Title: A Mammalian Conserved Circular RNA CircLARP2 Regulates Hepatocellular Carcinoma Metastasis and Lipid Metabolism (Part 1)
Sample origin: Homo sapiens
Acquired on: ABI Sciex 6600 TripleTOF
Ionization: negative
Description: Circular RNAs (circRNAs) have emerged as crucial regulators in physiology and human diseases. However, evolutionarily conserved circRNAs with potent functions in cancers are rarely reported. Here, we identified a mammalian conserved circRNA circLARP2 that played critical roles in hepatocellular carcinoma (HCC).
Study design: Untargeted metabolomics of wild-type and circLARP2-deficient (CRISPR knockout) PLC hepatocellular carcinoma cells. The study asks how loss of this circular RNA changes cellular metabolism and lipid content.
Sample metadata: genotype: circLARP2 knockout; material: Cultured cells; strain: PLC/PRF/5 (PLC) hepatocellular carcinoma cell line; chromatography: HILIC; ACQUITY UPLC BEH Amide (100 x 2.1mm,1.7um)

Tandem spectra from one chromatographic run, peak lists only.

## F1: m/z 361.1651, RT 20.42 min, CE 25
{361.1652 219 / 354.1245 76 / 293.1775 627 / 236.1060 947 / 221.1544 478 / 157.0114 999 / 148.1280 87 / 115.9561 82 / 112.9852 154 / 92.9275 89 / 89.0236 290}

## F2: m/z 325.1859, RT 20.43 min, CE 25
{325.1857 999 / 274.8729 6 / 265.1487 10 / 214.1091 12 / 214.0874 14 / 189.0083 14 / 129.9762 7 / 121.9433 22 / 119.9460 8 / 112.9851 10 / 104.9531 26 / 102.9561 7 / 85.9359 6}

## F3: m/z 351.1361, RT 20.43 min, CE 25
{351.1371 396 / 333.0036 164 / 307.0220 107 / 293.1774 274 / 283.2657 999 / 258.2578 101 / 236.1060 322 / 221.1539 175 / 173.9496 114 / 157.0112 228 / 146.9827 754 / 146.9658 520 / 142.9458 171 / 136.8232 102 / 127.8466 96 / 102.9561 213 / 98.9564 143 / 89.0239 184}

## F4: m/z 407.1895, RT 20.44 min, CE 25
{339.2007 999 / 241.2101 92 / 202.9019 103 / 151.0833 102 / 122.0285 105 / 105.0782 99 / 102.9556 133 / 92.9270 119}

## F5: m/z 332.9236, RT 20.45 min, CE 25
{265.1481 184 / 215.2323 51 / 180.9738 76 / 146.9656 43 / 112.9849 999}

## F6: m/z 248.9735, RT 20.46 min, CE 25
{248.9740 519 / 112.9850 999}

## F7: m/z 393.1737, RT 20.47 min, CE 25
{325.1862 999 / 176.0441 73 / 119.9464 105 / 112.9848 89 / 104.9532 208 / 102.9563 123 / 100.9513 65}

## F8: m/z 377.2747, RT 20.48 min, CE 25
{252.2423 64 / 240.9305 84 / 172.9416 137 / 112.9850 291 / 104.9532 999 / 89.0242 69}

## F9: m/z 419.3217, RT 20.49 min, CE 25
{351.2532 631 / 214.9320 403 / 185.0233 331 / 157.0112 363 / 146.9820 936 / 146.9652 999 / 88.1143 350}

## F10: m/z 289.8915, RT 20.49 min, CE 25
{288.2884 127 / 274.3167 154 / 221.9037 510 / 177.9126 999 / 132.0730 126 / 119.9462 159 / 118.8992 131 / 115.9203 146 / 108.0797 130}

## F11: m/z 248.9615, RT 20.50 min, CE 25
{112.9849 999}

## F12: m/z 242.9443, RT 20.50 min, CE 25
{174.9560 999 / 146.9608 229 / 122.8940 59}
